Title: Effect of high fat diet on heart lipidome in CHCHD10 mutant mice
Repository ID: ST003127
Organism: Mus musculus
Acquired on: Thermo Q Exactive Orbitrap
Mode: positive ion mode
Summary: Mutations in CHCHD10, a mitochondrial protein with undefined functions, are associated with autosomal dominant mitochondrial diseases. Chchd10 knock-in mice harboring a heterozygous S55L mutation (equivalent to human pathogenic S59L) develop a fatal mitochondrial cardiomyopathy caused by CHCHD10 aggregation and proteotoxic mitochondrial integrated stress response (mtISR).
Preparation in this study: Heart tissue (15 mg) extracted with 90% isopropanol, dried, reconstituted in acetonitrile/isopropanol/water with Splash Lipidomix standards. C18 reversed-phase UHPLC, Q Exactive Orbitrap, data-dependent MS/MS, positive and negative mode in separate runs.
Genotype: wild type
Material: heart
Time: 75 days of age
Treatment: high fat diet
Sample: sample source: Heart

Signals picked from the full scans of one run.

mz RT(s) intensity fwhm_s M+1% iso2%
508.4365 527 8.7e5 9 33 9
523.3609 527 8.6e5 9 - -
518.4056 528 5.1e5 7 36 -
552.4473 528 4.7e5 10 31 -
394.2166 528 3.6e5 10 21 -
1052.7828 528 2.4e5 11 66 26
810.5993 530 4.4e5 6 58 20
834.5996 530 3.5e5 5 49 -
806.5692 530 3.3e5 5 54 -
786.6027 530 2.9e5 5 51 -
760.5846 530 2.8e5 5 43 -
476.3949 531 2.0e6 9 30 5
459.3681 531 7.1e5 9 29 -
481.3503 531 5.2e5 10 31 -
539.3500 531 5.1e5 10 31 -
309.2788 531 4.3e5 10 21 -
517.3676 531 3.7e5 9 33 -
387.3039 531 2.5e5 9 25 -
838.5594 532 2.5e5 40 - -
830.6198 532 2.5e5 9 44 13
549.3767 536 2.8e5 17 33 -
544.4212 537 2.7e5 16 37 -
565.3655 538 1.3e6 9 34 4
543.3834 538 7.3e5 9 34 6
413.3200 538 4.6e5 10 26 -
581.3393 538 2.7e5 9 38 15
1008.7571 541 2.7e5 11 60 21
786.5955 542 4.4e5 11 48 13
432.3688 546 7.1e5 9 25 4
309.2790 546 6.4e5 10 22 -
470.4210 546 4.1e5 11 32 -
437.3242 546 2.7e5 9 24 -
415.3421 546 2.5e5 10 24 -
552.4032 551 2.5e6 11 33 6
742.5683 554 6.9e5 10 40 11
964.7307 554 2.4e5 13 58 21
591.3811 557 3.0e5 10 37 -
511.2834 560 2.8e5 9 29 -
552.3102 560 2.6e5 9 33 -
393.2978 564 6.1e5 15 23 4
470.4210 564 4.5e5 11 32 5
698.5421 565 1.0e6 9 41 9
569.4360 571 5.5e5 10 40 9
625.4026 571 2.5e5 9 45 12
328.3212 572 9.0e5 9 23 3
604.4732 572 2.6e5 10 43 11
368.4255 575 8.5e5 18 26 3
654.5158 577 1.1e6 10 36 9
342.3733 577 2.5e5 15 25 -
679.4124 586 3.6e5 13 43 9
653.3966 590 4.5e5 13 33 9
610.4896 591 1.0e6 9 38 7
484.4366 603 3.0e5 13 31 6
284.2948 605 2.5e5 12 21 -
566.4631 608 7.6e5 10 36 8
310.3104 610 1.0e6 10 22 2
822.5641 610 9.8e5 25 51 -
820.5487 613 7.3e5 15 50 -
838.5598 613 3.4e5 25 54 -
538.4236 614 2.6e5 12 31 -
510.4521 618 1.0e6 12 37 7
702.2138 621 4.2e5 11 68 51
484.4362 622 2.5e6 11 32 5
774.5645 622 9.3e5 12 48 15
522.4368 622 5.3e5 10 33 6
800.5795 622 4.9e5 27 47 14
796.5472 622 3.2e5 11 44 -
818.5900 626 3.8e5 20 54 17
672.5049 627 3.2e5 16 49 -
494.3607 631 2.9e5 12 34 -
336.3260 635 6.5e5 10 24 4
798.5638 637 5.9e5 14 53 -
772.5485 637 3.5e5 15 54 -
284.2946 640 2.6e5 14 17 -
391.2840 642 9.6e5 56 24 -
436.3418 642 2.4e5 14 29 -
340.3935 643 4.6e6 14 27 3
413.2659 643 5.1e5 18 28 5
774.5638 645 4.3e5 14 48 -
326.3779 651 3.7e5 12 26 -
382.4404 651 3.3e5 11 27 -
806.5684 652 4.0e5 10 55 -
810.6000 652 3.7e5 9 49 20
567.3802 653 4.0e5 11 30 -
834.6002 653 3.2e5 9 51 -
786.6004 653 3.0e5 9 49 -
760.5843 653 2.8e5 9 44 -
545.3984 653 2.4e5 11 42 9
782.5684 653 2.4e5 10 49 -
593.3957 655 3.8e5 11 33 -
571.4139 655 2.5e5 11 39 8
393.2973 660 7.7e5 16 24 3
416.3732 660 2.9e5 16 26 -
580.4340 676 6.2e5 11 35 7
560.4229 677 2.4e5 10 34 10
473.3181 678 1.6e6 10 33 5
574.4386 678 5.2e5 10 38 8
518.3761 678 2.9e5 10 36 6
411.3444 684 3.1e5 11 26 -
836.5442 688 2.7e5 13 51 -
925.5205 691 5.1e5 11 49 18
947.5021 691 2.5e5 13 52 15
370.4042 717 6.1e5 20 29 4
856.5118 720 2.2e6 12 53 16
878.4937 720 6.1e5 12 60 16
900.4758 720 2.8e5 12 55 18
850.5949 728 4.3e5 30 55 -
882.5278 731 2.6e5 14 51 18
776.2321 732 3.1e5 14 73 61
852.5536 732 2.7e5 17 53 19
802.5374 734 3.9e5 14 54 -
788.5440 739 3.6e5 14 52 -
337.2734 741 3.6e5 12 24 -
793.4985 741 3.4e5 11 49 14
802.5943 747 4.0e5 15 61 -
321.3147 749 1.8e6 10 24 2
360.3230 749 7.3e5 9 23 -
303.3042 750 2.9e5 11 29 -
312.3255 753 2.4e5 15 24 -
876.4746 754 5.2e5 12 51 15
832.5109 755 3.8e6 13 48 15
854.4926 755 1.1e6 13 51 -
512.4668 757 7.1e5 15 36 7
612.1624 760 3.9e5 17 60 38
850.5347 761 7.3e5 14 51 -
826.5946 765 9.2e5 11 51 11
800.5787 765 4.5e5 15 50 -
858.5269 765 3.5e5 14 - -
419.3150 765 3.5e5 50 27 -
848.5778 765 3.2e5 11 46 -
900.5588 766 5.1e5 11 46 -
905.5141 766 3.3e5 14 55 15
623.5035 766 3.0e5 11 41 12
552.1965 768 3.3e5 14 48 38
798.5641 768 3.3e5 15 51 -
778.5372 768 2.5e5 16 48 -
824.5786 769 4.2e5 16 50 -
802.5946 774 3.5e5 15 49 -
822.5634 774 2.8e5 28 49 -
612.1625 780 3.8e5 12 59 41
728.5216 780 3.6e5 17 46 13
808.5113 781 9.9e5 16 51 16
830.4944 782 3.3e5 16 44 -
900.5502 785 9.9e5 11 53 19
891.3533 786 7.6e5 11 62 20
907.3274 786 5.3e5 11 54 21
956.4766 786 3.8e5 11 75 15
869.3718 787 1.3e6 11 54 15
970.4924 787 8.5e5 11 78 23
914.4297 787 8.2e5 11 59 21
886.3982 787 5.0e5 10 49 17
599.5027 787 3.0e5 13 41 13
838.5592 787 2.9e5 12 53 -
881.5137 787 2.9e5 12 53 -
876.5585 790 3.5e5 11 55 -
702.5061 791 5.1e5 13 46 12
816.5524 792 3.4e5 12 54 15
312.3256 793 1.4e6 12 20 2
854.5683 793 3.7e5 14 62 18
754.5371 795 1.2e6 14 42 12
826.5345 797 4.8e5 14 50 -
1153.7196 800 3.2e5 12 63 24
717.5532 801 2.4e5 12 37 -
786.5058 804 1.9e6 14 51 14
808.4852 804 4.9e5 12 48 15
858.5263 809 3.4e5 15 54 -
826.5938 811 3.6e5 27 49 18
1064.8160 812 2.6e5 13 68 21
885.4965 814 2.4e5 12 47 -
800.5183 815 1.1e6 13 48 -
800.5770 815 2.5e5 26 - -
834.5266 817 3.0e5 15 47 -
452.5181 819 7.5e5 12 - -
608.4639 820 1.1e6 12 38 17
876.5493 822 3.5e6 12 55 -
802.5343 822 1.5e6 12 56 -
812.5565 822 3.7e5 10 68 71
819.5122 822 3.4e5 11 39 -
887.5112 822 2.7e5 12 54 -
884.5397 823 1.3e6 17 53 18
892.5235 823 7.3e5 12 67 36
961.5271 823 6.6e5 13 61 18
907.5231 825 4.1e5 14 28 -
808.5736 826 2.4e5 11 - -
599.5025 828 4.4e5 12 41 -
900.5577 829 2.8e6 12 53 29
905.5132 829 2.0e6 12 56 -
883.5311 829 1.0e6 12 - -
927.4948 829 7.3e5 12 56 -
788.5424 829 4.1e5 12 55 -
921.4831 829 3.3e5 13 70 -
793.4979 829 3.2e5 11 42 -
326.3411 829 2.5e5 12 19 -
623.5022 830 2.1e6 12 41 12
836.5202 830 6.6e5 12 57 20
880.5831 832 4.0e6 13 60 19
675.5422 834 3.4e6 12 43 10
678.5056 834 9.1e5 13 40 9
697.5240 834 4.7e5 12 42 10
842.5074 836 4.0e5 28 53 -
1020.7899 836 3.5e5 15 74 26
649.5183 836 3.2e5 16 - -
826.5340 837 2.2e6 29 51 -
931.5294 837 3.0e5 13 62 27
926.5746 838 4.9e5 13 55 22
795.5134 843 9.7e5 13 49 11
790.5589 843 9.3e5 11 46 -
762.5053 843 7.6e5 13 53 -
339.2886 843 5.8e5 13 24 -
337.2728 843 5.7e5 13 24 -
773.5306 843 5.6e5 11 62 18
817.4948 843 3.9e5 10 52 -
494.5651 846 2.9e5 12 - -
852.4760 847 2.4e5 4 - -
705.5244 848 3.6e5 14 - -
798.5629 848 2.7e5 25 - -
629.4385 848 2.6e5 6 - -
723.5382 849 2.3e6 10 46 -
911.5119 849 6.4e5 29 75 -
388.3417 849 6.0e5 696 - -
972.5070 849 5.0e5 7 - -
851.2489 849 3.6e5 6 - -
808.5109 850 2.0e6 11 47 -
953.5012 850 1.4e6 20 49 -
874.6042 850 7.8e5 7 - -
985.6740 852 1.1e6 6 - -
888.6219 852 9.9e5 8 61 -
728.5218 852 6.9e5 12 - -
826.5914 852 5.6e5 9 - -
841.5529 853 1.7e6 13 120 -
914.5204 854 1.0e6 16 73 -
910.5064 854 9.5e5 20 - -
870.5254 855 4.9e6 17 - -
986.6764 855 1.2e6 13 - -
989.5372 856 2.0e6 12 - -
704.5202 856 1.4e6 25 - -
705.5506 856 5.9e5 15 - -
834.5259 859 4.8e6 13 55 19
830.6731 859 3.9e6 13 - -
920.5375 859 2.7e6 19 84 -
849.5436 859 1.7e6 9 116 -
830.4157 859 1.4e6 7 - -
871.5256 860 1.4e6 17 - -
856.5102 860 1.0e6 5 - -
853.0517 861 4.6e6 15 34 -
736.4906 861 1.3e6 10 - -
892.0294 862 7.3e5 14 - -
889.6201 862 7.3e5 15 - -
954.5051 863 7.3e5 9 - -
434.7607 863 6.3e5 5 - -
950.5227 863 4.5e5 8 - -
911.5099 864 5.1e5 10 - -
1039.4790 864 4.4e5 7 - -
859.5296 866 5.2e6 12 67 28
888.6209 866 1.4e6 12 - -
778.5349 866 4.6e5 10 - -
802.5343 867 2.1e6 21 59 -
903.4937 867 1.3e6 9 51 -
774.5663 867 6.2e5 9 - -
874.6035 867 5.8e5 10 79 -
972.4961 867 3.5e5 5 - -
897.4843 868 1.1e6 10 47 19
738.5060 868 6.7e5 12 - -
795.5132 868 2.6e5 8 - -
818.5080 869 5.5e5 20 60 -
786.5005 869 4.3e5 15 - -
393.2964 869 3.0e5 9 - -
765.5221 870 4.7e5 16 32 -
623.5016 870 4.7e5 11 40 -
812.5197 871 5.3e6 13 49 -
348.0693 871 4.0e5 26 - -
802.5931 871 3.6e5 11 50 -
739.5090 873 3.8e5 12 21 -
910.5406 873 3.3e5 13 - -
652.5130 873 3.2e5 9 - -
817.4949 873 2.7e5 11 - -
624.4827 874 8.7e5 26 38 -
941.4669 874 3.3e5 12 - -
762.5409 875 1.8e6 12 43 -
923.4993 875 1.7e6 12 51 25
820.5822 875 5.7e5 13 59 -
800.4598 875 4.0e5 9 57 -
742.5369 875 2.7e5 14 58 -
826.5340 876 3.1e6 13 55 -
784.4862 876 1.9e6 12 47 -
929.5100 876 1.9e6 15 53 -
842.5065 876 8.5e5 13 49 -
906.5982 876 7.3e5 11 74 -
770.5100 876 5.3e5 13 57 -
930.6039 877 5.6e5 13 48 -
1014.4884 877 3.8e5 12 - -
945.4839 877 2.9e5 14 64 -
991.4806 877 2.7e5 13 - -
880.5826 878 5.1e6 12 54 26
752.5183 878 1.8e6 14 53 -
573.4867 878 2.7e5 15 45 -
768.4928 880 4.6e5 14 58 -
928.5890 880 4.5e5 28 53 -
693.4448 880 2.8e5 15 42 38
834.6002 881 9.1e5 14 - -
688.4893 881 6.5e5 21 52 -
837.4951 881 2.5e5 14 43 -
429.3717 884 4.5e6 12 35 7
814.5331 888 1.6e6 13 53 -
791.5381 888 2.8e5 12 - -
784.5124 889 1.3e6 12 46 10
879.4936 889 6.6e5 12 72 -
963.5444 889 3.4e5 6 - -
795.5128 889 2.4e5 7 - -
857.5153 890 2.7e6 14 55 -
704.5213 890 2.4e6 14 39 10
894.5400 890 5.3e5 14 - -
575.5022 891 5.4e6 12 44 9
835.5293 891 2.6e6 14 54 23
788.5572 891 2.5e6 13 47 -
915.5335 892 8.3e5 14 40 -
932.7393 892 6.7e5 11 57 -
863.5091 892 5.9e5 16 - -
958.5038 892 3.8e5 3 - -
806.6304 894 4.0e6 14 - -
896.5349 894 1.8e6 12 - -
686.1803 894 8.7e5 15 57 50
890.5209 894 7.0e5 12 70 -
738.6466 894 4.4e5 10 - -
886.5068 895 1.0e6 10 43 36
817.5597 895 8.6e5 12 80 -
913.5260 896 5.4e6 13 49 -
810.5263 896 3.2e6 8 50 20
829.0523 896 2.4e6 10 24 -
961.6733 896 7.9e5 12 62 -
825.5374 896 7.1e5 8 - -
1015.4848 896 5.0e5 13 - -
926.5251 896 3.9e5 10 94 -
899.5090 896 3.8e5 15 - -
897.5437 897 1.2e6 12 - -
864.6173 897 1.1e6 15 73 -
388.3413 897 6.9e5 99 - -
850.6040 897 6.3e5 17 - -
965.5409 897 6.3e5 13 - -
832.5072 897 5.7e5 9 - -
809.6813 897 4.3e5 10 - -
868.0272 897 3.9e5 7 - -
883.5295 898 3.0e6 12 59 -
847.5299 898 9.7e5 14 - -
821.5833 898 7.5e5 15 - -
422.7614 898 6.0e5 6 - -
905.5066 898 5.1e5 13 - -
714.5059 898 4.4e5 15 - -
734.5705 898 3.4e5 9 - -
861.5451 899 3.6e6 13 46 24
841.5546 901 7.9e5 14 - -
549.4869 901 3.4e5 8 - -
940.5467 903 3.9e5 16 - -
371.3152 904 3.6e6 685 - -
870.5378 904 2.0e6 15 50 -
764.5570 905 4.1e6 14 48 13
647.5021 905 1.6e6 12 49 18
599.5019 905 1.0e6 14 50 -
391.2834 905 7.3e5 96 - -
889.6415 905 5.5e5 12 68 50
876.6252 905 3.1e5 10 - -
802.5350 906 2.4e6 17 - -
848.4572 906 4.8e5 15 - -
802.5931 906 3.6e5 12 - -
771.5158 906 3.3e5 12 - -
816.5126 906 2.4e5 9 - -
778.5347 908 4.0e6 28 46 -
626.2138 908 1.2e6 15 53 49
482.4559 908 8.6e5 10 42 -
844.4390 908 3.6e5 10 - -
872.4746 908 3.4e5 16 - -
721.5842 909 2.5e6 11 45 15
464.4454 909 1.7e6 12 44 12
840.5467 909 9.1e5 21 - -
818.5097 909 6.8e5 14 - -
889.4650 909 2.9e5 11 - -
719.5685 909 2.6e5 8 - -
803.5377 910 1.3e6 17 - -
366.3724 910 7.6e5 12 - -
760.5146 910 3.1e5 12 - -
752.5177 910 2.8e5 11 - -
734.5473 910 2.7e5 14 - -
832.4849 911 2.6e6 18 51 18
792.5160 911 2.6e6 13 50 40
504.4376 911 7.7e5 11 48 -
939.5400 911 5.6e5 19 - -
917.4603 911 5.4e5 15 56 -
743.5664 911 4.6e5 11 42 -
894.4532 911 3.2e5 8 81 -
796.5139 911 2.7e5 9 - -
711.5399 912 2.6e6 11 45 13
814.4962 912 6.3e5 14 55 -
727.5132 912 5.2e5 11 45 -
692.5201 912 3.6e5 12 54 -
900.4714 912 3.0e5 11 - -
660.4309 912 2.7e5 9 - -
826.5339 912 2.6e5 14 - -
638.4980 913 3.2e6 20 42 12
834.5267 913 8.7e5 13 62 -
826.5954 913 8.1e5 25 - -
